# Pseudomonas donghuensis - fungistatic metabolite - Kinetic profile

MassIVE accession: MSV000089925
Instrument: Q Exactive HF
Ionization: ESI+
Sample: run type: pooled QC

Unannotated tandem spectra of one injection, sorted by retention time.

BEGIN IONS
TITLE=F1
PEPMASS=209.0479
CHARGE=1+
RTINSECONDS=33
203.938 999
185.928 287
209.048 222
107.085 167
118.844 151
END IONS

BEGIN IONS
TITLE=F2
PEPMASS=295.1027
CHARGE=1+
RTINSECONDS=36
283.030 999
266.999 380
91.058 278
281.051 193
73.047 153
225.043 130
265.018 50
END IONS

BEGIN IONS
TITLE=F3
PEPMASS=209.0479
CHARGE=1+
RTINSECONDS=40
203.938 999
209.047 414
185.928 255
111.963 132
END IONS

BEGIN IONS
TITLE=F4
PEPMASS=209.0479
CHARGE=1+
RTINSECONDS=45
203.938 999
209.048 437
185.928 309
175.130 202
181.136 195
56.966 192
178.819 182
END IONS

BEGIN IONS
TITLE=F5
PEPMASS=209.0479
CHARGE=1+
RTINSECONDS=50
203.939 999
185.928 282
209.048 210
END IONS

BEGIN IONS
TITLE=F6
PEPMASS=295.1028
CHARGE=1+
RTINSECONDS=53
283.030 999
266.999 362
91.058 300
281.051 175
73.047 164
225.043 124
265.020 71
END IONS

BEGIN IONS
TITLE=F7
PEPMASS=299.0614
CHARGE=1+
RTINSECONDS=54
238.086 999
282.076 944
212.107 332
210.054 205
256.096 188
286.029 144
221.059 119
284.027 111
210.092 107
238.060 75
221.025 70
276.094 58
142.178 54
60.061 50
END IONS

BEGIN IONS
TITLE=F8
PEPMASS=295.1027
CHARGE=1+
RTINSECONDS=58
283.030 999
266.999 359
91.058 306
281.051 181
73.047 155
225.043 125
265.018 53
END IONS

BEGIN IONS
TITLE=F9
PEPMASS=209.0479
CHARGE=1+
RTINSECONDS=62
203.938 999
209.048 263
185.928 221
110.047 152
END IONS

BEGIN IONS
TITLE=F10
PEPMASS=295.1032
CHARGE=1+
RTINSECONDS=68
283.030 999
266.999 348
91.058 284
281.051 199
73.047 160
225.043 112
265.020 46
END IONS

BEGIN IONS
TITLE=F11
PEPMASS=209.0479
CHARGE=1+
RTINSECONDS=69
203.938 999
209.047 248
185.929 198
END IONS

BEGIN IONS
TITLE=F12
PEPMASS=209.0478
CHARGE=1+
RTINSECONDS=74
203.938 999
185.928 201
171.099 164
57.070 160
END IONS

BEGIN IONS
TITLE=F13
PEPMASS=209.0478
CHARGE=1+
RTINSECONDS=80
203.938 999
185.928 322
209.046 200
83.985 150
END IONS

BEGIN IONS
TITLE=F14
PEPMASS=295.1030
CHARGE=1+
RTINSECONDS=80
283.030 999
266.999 373
91.058 276
281.051 176
73.047 162
225.043 126
265.018 51
END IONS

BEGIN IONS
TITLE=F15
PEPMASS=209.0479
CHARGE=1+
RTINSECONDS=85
203.938 999
209.048 370
185.928 310
107.086 175
102.908 150
END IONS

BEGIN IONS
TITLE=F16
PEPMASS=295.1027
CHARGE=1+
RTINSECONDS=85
283.030 999
266.999 385
91.058 273
73.047 182
281.050 173
225.042 113
265.021 39
END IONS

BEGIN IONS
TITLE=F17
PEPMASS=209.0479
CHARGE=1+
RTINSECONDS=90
203.938 999
209.048 426
185.928 402
131.023 180
189.044 169
57.998 156
END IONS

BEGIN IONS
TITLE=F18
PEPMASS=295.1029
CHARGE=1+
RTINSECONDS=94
283.030 999
266.999 354
91.058 301
73.047 152
281.051 151
225.043 112
265.019 50
END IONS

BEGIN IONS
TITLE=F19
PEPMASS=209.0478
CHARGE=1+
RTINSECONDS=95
203.938 999
209.048 523
185.928 192
195.828 166
113.067 151
END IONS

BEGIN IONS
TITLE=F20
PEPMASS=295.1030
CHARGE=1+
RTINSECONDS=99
283.030 999
266.999 337
91.058 235
281.051 154
73.047 145
225.043 119
265.019 61
END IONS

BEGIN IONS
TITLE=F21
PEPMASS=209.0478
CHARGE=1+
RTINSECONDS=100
203.939 999
185.928 307
83.966 160
167.893 155
END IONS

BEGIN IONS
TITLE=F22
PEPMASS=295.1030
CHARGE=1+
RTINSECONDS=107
283.030 999
266.999 368
91.058 278
281.050 182
73.047 177
225.042 142
218.817 80
265.020 56
END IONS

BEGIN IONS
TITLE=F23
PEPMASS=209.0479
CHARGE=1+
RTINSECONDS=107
203.938 999
185.927 256
209.048 189
143.965 165
70.066 159
167.144 143
69.968 142
END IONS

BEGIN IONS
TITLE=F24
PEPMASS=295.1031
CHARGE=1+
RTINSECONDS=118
283.030 999
266.998 365
91.058 298
73.047 172
281.050 147
225.043 126
265.018 64
222.874 35
END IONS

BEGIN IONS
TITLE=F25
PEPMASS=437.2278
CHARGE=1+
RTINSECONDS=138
318.097 999
74.097 482
256.097 371
228.066 326
274.107 300
364.139 234
188.107 180
336.107 148
178.086 140
222.885 80
346.129 78
246.074 74
180.101 68
300.085 62
END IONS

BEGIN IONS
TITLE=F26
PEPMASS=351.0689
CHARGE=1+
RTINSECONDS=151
351.069 999
205.084 897
173.095 407
287.107 41
205.107 35
END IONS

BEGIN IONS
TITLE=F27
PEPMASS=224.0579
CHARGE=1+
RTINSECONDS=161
224.059 999
187.093 636
186.086 165
109.072 29
208.033 26
108.068 24
156.997 21
END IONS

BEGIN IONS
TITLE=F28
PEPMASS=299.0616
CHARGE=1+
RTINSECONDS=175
299.062 999
285.027 467
268.995 192
283.030 184
221.107 166
91.058 135
73.047 94
281.743 72
287.007 68
221.078 61
274.306 59
END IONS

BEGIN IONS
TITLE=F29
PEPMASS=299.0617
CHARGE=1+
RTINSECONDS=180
299.061 999
285.028 327
283.030 188
221.108 179
268.997 100
73.047 71
91.058 64
200.156 50
145.978 46
END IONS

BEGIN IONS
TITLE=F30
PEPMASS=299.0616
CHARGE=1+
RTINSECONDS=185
299.062 999
285.028 420
283.030 216
268.998 138
91.058 97
242.174 63
END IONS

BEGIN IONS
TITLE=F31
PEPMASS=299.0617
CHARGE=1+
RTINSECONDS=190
299.062 999
285.028 386
283.031 192
221.115 149
91.058 106
268.995 102
107.964 56
73.047 53
204.840 50
END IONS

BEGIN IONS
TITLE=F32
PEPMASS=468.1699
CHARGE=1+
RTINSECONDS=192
468.169 999
282.136 338
250.146 227
222.914 104
57.058 43
END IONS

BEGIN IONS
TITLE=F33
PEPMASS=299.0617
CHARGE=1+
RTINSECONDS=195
299.062 999
285.028 389
283.029 134
91.057 119
268.997 118
221.087 70
221.118 68
222.912 67
131.116 61
222.890 60
END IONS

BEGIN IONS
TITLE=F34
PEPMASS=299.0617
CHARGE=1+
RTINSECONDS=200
299.062 999
285.027 371
220.274 345
283.029 198
91.058 163
268.998 156
287.965 85
108.041 81
END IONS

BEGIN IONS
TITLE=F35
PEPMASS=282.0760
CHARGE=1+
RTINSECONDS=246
282.077 999
268.000 325
226.087 318
198.091 286
91.057 143
222.916 143
258.077 110
73.047 108
254.080 106
240.063 81
72.973 73
END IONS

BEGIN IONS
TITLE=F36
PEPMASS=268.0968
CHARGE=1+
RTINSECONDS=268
268.096 999
212.107 228
184.111 72
222.921 37
240.102 15
61.990 12
50.988 11
END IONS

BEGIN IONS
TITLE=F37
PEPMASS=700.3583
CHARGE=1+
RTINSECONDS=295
268.097 999
286.108 248
314.138 162
220.235 131
END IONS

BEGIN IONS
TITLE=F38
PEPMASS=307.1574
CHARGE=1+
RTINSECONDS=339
229.001 999
214.985 541
197.011 281
213.006 270
247.013 244
232.995 224
257.033 223
220.992 144
198.990 132
255.051 126
307.158 104
239.058 103
225.042 103
230.980 99
END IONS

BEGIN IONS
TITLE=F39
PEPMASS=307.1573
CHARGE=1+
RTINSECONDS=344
229.001 999
214.986 500
213.006 425
247.012 344
232.996 262
197.012 255
198.990 228
257.033 216
225.042 176
255.053 139
241.038 133
239.058 113
307.156 103
220.846 101
END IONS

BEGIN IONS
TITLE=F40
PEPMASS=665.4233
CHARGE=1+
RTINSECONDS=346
665.423 999
219.114 248
303.336 104
219.088 76
176.808 57
289.260 56
105.111 55
235.141 52
END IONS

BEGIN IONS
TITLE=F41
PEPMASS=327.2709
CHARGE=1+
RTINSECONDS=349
95.016 999
77.006 211
327.272 156
98.984 67
95.086 53
109.031 51
113.027 43
69.070 43
81.070 37
83.086 33
END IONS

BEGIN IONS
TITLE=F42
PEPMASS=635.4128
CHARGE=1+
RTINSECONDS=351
635.412 999
218.793 219
218.818 113
303.342 61
426.099 57
221.774 56
153.913 55
467.811 55
68.994 55
558.147 53
487.564 51
END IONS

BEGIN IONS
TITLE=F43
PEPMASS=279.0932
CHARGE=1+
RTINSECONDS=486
279.093 999
219.057 377
115.964 188
128.001 125
133.974 109
155.995 96
201.046 74
231.941 55
213.931 43
149.023 29
125.985 23
146.010 19
222.969 19
222.990 18
END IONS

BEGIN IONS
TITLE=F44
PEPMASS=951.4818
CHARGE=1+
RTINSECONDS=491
74.097 999
259.168 295
287.199 146
222.971 59
592.128 32
700.344 32
569.587 31
816.745 31
375.148 31
END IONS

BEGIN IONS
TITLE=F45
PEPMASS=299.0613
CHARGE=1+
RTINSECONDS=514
299.061 999
285.027 384
283.031 180
91.058 118
268.996 99
221.163 65
222.977 64
212.262 60
END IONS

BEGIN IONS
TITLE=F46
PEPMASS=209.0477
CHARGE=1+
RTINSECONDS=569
203.938 999
185.927 221
209.048 217
END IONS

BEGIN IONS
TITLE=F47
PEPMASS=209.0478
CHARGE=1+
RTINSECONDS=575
203.938 999
209.047 291
185.927 258
162.113 130
98.859 99
END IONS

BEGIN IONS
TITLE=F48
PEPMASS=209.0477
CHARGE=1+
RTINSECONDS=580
203.938 999
209.048 306
185.928 193
151.140 113
95.982 110
57.934 101
END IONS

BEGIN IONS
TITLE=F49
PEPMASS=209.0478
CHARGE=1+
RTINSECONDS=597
209.048 999
185.115 811
69.083 764
56.032 743
END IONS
